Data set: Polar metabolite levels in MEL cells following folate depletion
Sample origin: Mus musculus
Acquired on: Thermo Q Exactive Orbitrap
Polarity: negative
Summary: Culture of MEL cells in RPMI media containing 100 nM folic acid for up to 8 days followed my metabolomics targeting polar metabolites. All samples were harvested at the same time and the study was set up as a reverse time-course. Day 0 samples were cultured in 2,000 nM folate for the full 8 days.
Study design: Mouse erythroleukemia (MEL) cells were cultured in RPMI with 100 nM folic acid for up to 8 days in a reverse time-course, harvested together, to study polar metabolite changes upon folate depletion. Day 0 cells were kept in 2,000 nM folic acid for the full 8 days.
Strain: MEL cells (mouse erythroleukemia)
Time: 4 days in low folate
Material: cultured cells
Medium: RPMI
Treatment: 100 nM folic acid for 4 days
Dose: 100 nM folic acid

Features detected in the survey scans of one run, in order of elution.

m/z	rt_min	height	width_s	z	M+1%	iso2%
76.970	9.22	4.2e5	29	-	-	-
90.972	9.22	3.8e5	25	-	-	-
96.978	9.22	2.6e5	14	-	-	-
121.030	9.22	2.3e5	32	-	-	-
116.960	9.22	2.0e5	25	-	-	-
684.090	9.22	1.9e5	9	-	-	-
842.173	9.22	1.5e5	9	-	-	-
576.033	9.22	1.2e5	9	-	-	-
294.180	9.22	1.2e5	20	-	-	-
102.028	9.22	9.0e4	23	-	-	-
306.077	9.26	3.9e5	23	-	-	-
698.084	9.26	3.4e5	11	-	-	-
73.570	9.26	3.4e5	9	-	-	-
298.037	9.26	3.2e5	9	-	-	-
73.568	9.26	2.6e5	9	-	-	-
854.136	9.26	2.1e5	9	-	-	-
219.176	9.26	1.6e5	25	-	-	-
121.041	9.30	2.3e5	9	-	-	-
519.097	9.35	9.7e4	11	-	-	-
501.218	9.39	4.9e4	29	1	39	-
515.233	9.43	4.7e4	27	1	29	-
505.080	9.54	8.3e4	18	1	30	-
506.054	9.66	3.5e4	11	1	22	-
507.097	9.69	2.6e4	14	-	-	-
506.069	9.79	1.6e5	5	-	-	-
280.037	9.83	3.4e5	9	-	-	-
511.126	9.84	2.7e4	14	-	-	-
365.037	9.86	3.5e5	23	-	-	-
512.179	9.88	2.4e4	9	-	-	-
146.029	9.90	4.5e5	9	-	-	-
331.047	9.90	4.1e5	11	-	-	-
184.002	9.90	3.2e5	16	-	-	-
437.022	9.90	2.5e5	23	-	-	-
507.080	9.90	1.7e5	7	1	6	-
202.004	9.94	4.3e5	14	-	-	-
98.025	9.94	1.7e5	25	-	-	-
343.093	9.98	4.6e5	9	-	-	-
443.105	9.98	2.6e5	7	-	-	-
510.160	9.98	9.4e4	7	-	-	-
334.127	10.02	4.5e5	11	-	-	-
123.902	10.02	4.1e5	76	-	-	-
278.003	10.02	3.7e5	16	-	-	-
301.066	10.02	2.6e5	7	-	-	-
491.129	10.02	2.3e5	9	-	-	-
130.015	10.02	1.6e5	23	-	-	-
129.056	10.02	1.1e5	11	-	-	-
501.218	10.02	8.9e4	11	-	-	-
290.035	10.05	3.6e5	14	-	-	-
349.043	10.05	3.4e5	32	-	-	-
215.005	10.05	3.3e5	18	-	-	-
114.020	10.05	2.8e5	16	-	-	-
372.040	10.05	2.4e5	9	-	-	-
121.041	10.05	2.1e5	139	-	-	-
116.983	10.05	1.4e5	57	-	-	-
142.051	10.05	1.2e5	9	-	-	-
392.065	10.05	1.0e5	14	-	-	-
347.041	10.05	9.1e4	11	-	-	-
171.007	10.09	3.6e5	11	-	-	-
121.030	10.09	2.4e5	325	-	-	-
175.008	10.09	2.3e5	9	-	-	-
172.011	10.09	2.0e5	9	-	-	-
116.072	10.09	1.8e5	71	-	-	-
130.051	10.09	1.5e5	69	-	-	-
168.013	10.09	9.0e4	9	-	-	-
513.109	10.09	4.3e4	5	-	-	-
447.993	10.13	3.5e5	14	-	-	-
305.052	10.13	2.0e5	37	-	-	-
405.045	10.13	1.5e5	9	-	-	-
281.249	10.13	1.5e5	60	-	-	-
230.983	10.13	9.8e4	14	-	-	-
247.049	10.13	9.3e4	11	-	-	-
487.102	10.17	4.1e5	14	-	-	-
466.004	10.17	4.0e5	16	1	27	-
119.035	10.17	3.3e5	57	-	-	-
211.002	10.17	3.0e5	21	-	-	-
175.088	10.17	2.9e5	11	-	-	-
144.976	10.17	2.3e5	312	-	-	-
135.971	10.17	2.2e5	139	-	-	-
103.999	10.17	1.9e5	125	-	-	-
114.056	10.17	1.5e5	60	-	-	-
356.977	10.17	1.1e5	23	-	-	-
102.020	10.17	7.2e4	44	-	-	-
392.053	10.21	2.9e5	39	-	-	-
125.047	10.21	2.6e5	11	-	-	-
164.057	10.21	1.7e5	21	-	-	-
489.078	10.21	1.4e5	9	-	-	-
125.900	10.21	1.1e5	14	-	-	-
506.093	10.21	3.7e4	7	-	-	-
514.999	10.21	3.3e4	5	-	-	-
95.980	10.24	4.5e5	224	-	-	-
394.053	10.24	1.4e5	30	-	-	-
294.050	10.24	1.1e5	11	-	-	-
162.041	10.24	1.0e5	14	-	-	-
394.064	10.24	1.0e5	27	-	-	-
298.070	10.24	1.0e5	9	-	-	-
113.036	10.24	7.0e4	23	-	-	-
143.035	10.24	6.9e4	9	-	-	-
515.093	10.24	4.6e4	14	-	-	-
507.055	10.24	3.9e4	11	-	-	-
243.099	10.28	2.6e5	14	-	-	-
234.026	10.28	2.5e5	14	-	-	-
323.030	10.28	2.5e5	18	-	-	-
322.045	10.28	1.4e5	14	-	-	-
804.094	10.28	1.3e5	14	-	-	-
111.020	10.28	1.0e5	28	-	-	-
228.997	10.28	9.6e4	14	-	-	-
208.019	10.28	5.9e4	9	-	-	-
202.073	10.28	5.5e4	16	-	-	-
109.041	10.28	5.1e4	9	-	-	-
505.073	10.28	3.6e4	7	-	-	-
120.030	10.32	2.1e5	9	-	-	-
73.030	10.32	1.4e5	34	-	-	-
203.068	10.32	1.4e5	16	-	-	-
125.900	10.32	1.2e5	23	-	-	-
410.060	10.32	1.0e5	11	-	-	-
115.040	10.32	1.0e5	44	-	-	-
96.985	10.32	8.6e4	35	-	-	-
201.017	10.32	7.1e4	11	-	-	-
122.025	10.32	6.4e4	9	-	-	-
118.051	10.32	6.3e4	21	-	-	-
100.988	10.32	4.3e4	9	-	-	-
379.030	10.36	3.8e5	11	-	-	-
338.990	10.36	3.0e5	9	-	-	-
127.999	10.36	2.9e5	44	-	-	-
246.969	10.36	1.3e5	9	-	-	-
425.039	10.36	1.3e5	16	-	-	-
367.008	10.36	9.3e4	9	-	-	-
423.001	10.36	9.3e4	11	-	-	-
289.021	10.36	8.2e4	16	-	-	-
367.034	10.36	7.8e4	16	-	-	-
269.249	10.36	7.3e4	39	-	-	-
265.148	10.36	6.8e4	21	-	-	-
154.999	10.36	5.3e4	14	-	-	-
185.082	10.36	3.7e4	9	-	-	-
166.055	10.40	2.9e5	321	-	-	-
363.099	10.40	2.4e5	16	-	-	-
382.552	10.40	2.0e5	18	-	-	-
191.011	10.40	1.6e5	14	-	-	-
260.089	10.40	1.2e5	30	-	-	-
367.029	10.40	1.2e5	28	-	-	-
866.131	10.40	8.9e4	9	-	-	-
409.009	10.40	8.2e4	28	-	-	-
171.103	10.40	7.7e4	21	-	-	-
226.997	10.40	7.4e4	32	-	-	-
145.051	10.40	6.4e4	32	-	-	-
107.934	10.40	3.1e4	11	-	-	-
171.042	10.43	1.7e5	14	-	-	-
432.560	10.43	1.5e5	11	-	-	-
280.021	10.43	1.1e5	9	-	-	-
367.077	10.43	1.1e5	21	-	-	-
241.218	10.43	1.0e5	46	-	-	-
294.180	10.43	9.6e4	51	-	-	-
256.237	10.43	9.5e4	209	-	-	-
154.948	10.43	7.7e4	35	-	-	-
513.962	10.43	3.3e4	11	-	-	-
130.088	10.47	2.1e5	67	-	-	-
295.071	10.47	9.5e4	16	-	-	-
157.087	10.47	7.0e4	35	-	-	-
132.868	10.47	6.7e4	37	-	-	-
100.004	10.47	3.4e4	14	-	-	-
76.970	10.51	3.9e5	216	-	-	-
229.083	10.51	2.3e5	16	-	-	-
116.960	10.51	2.1e5	331	-	-	-
471.027	10.51	1.3e5	30	-	-	-
511.964	10.51	1.3e5	14	1	34	-
489.995	10.51	1.1e5	16	-	-	-
233.078	10.51	9.4e4	28	-	-	-
232.925	10.51	9.2e4	23	-	-	-
173.017	10.51	8.6e4	16	-	-	-
152.036	10.51	7.8e4	55	-	-	-
255.478	10.51	7.1e4	11	-	-	-
115.077	10.51	5.8e4	48	-	-	-
156.067	10.51	5.8e4	16	-	-	-
172.026	10.51	5.6e4	18	-	-	-
112.041	10.51	5.5e4	23	-	-	-
90.028	10.51	4.8e4	9	-	-	-
191.090	10.51	4.0e4	16	-	-	-
86.025	10.51	3.2e4	12	-	-	-
239.017	10.55	2.4e5	14	-	-	-
294.994	10.55	2.4e5	34	-	-	-
112.012	10.55	1.3e5	23	-	-	-
231.000	10.55	1.1e5	16	-	-	-
171.140	10.55	1.1e5	85	-	-	-
217.017	10.55	1.0e5	30	-	-	-
122.968	10.55	9.7e4	48	-	-	-
389.035	10.55	8.7e4	21	-	-	-
487.022	10.55	8.3e4	12	-	-	-
158.083	10.55	8.1e4	35	-	-	-
343.030	10.55	7.3e4	12	-	-	-
293.014	10.55	7.3e4	18	-	-	-
246.978	10.55	7.1e4	18	-	-	-
168.955	10.55	7.0e4	18	-	-	-
166.044	10.55	6.0e4	14	-	-	-
212.990	10.55	5.8e4	12	-	-	-
336.328	10.55	5.7e4	14	-	-	-
363.039	10.55	5.5e4	12	-	-	-
353.037	10.55	5.3e4	18	-	-	-
168.082	10.55	5.2e4	12	-	-	-
109.041	10.55	4.8e4	16	-	-	-
144.031	10.55	4.8e4	21	-	-	-
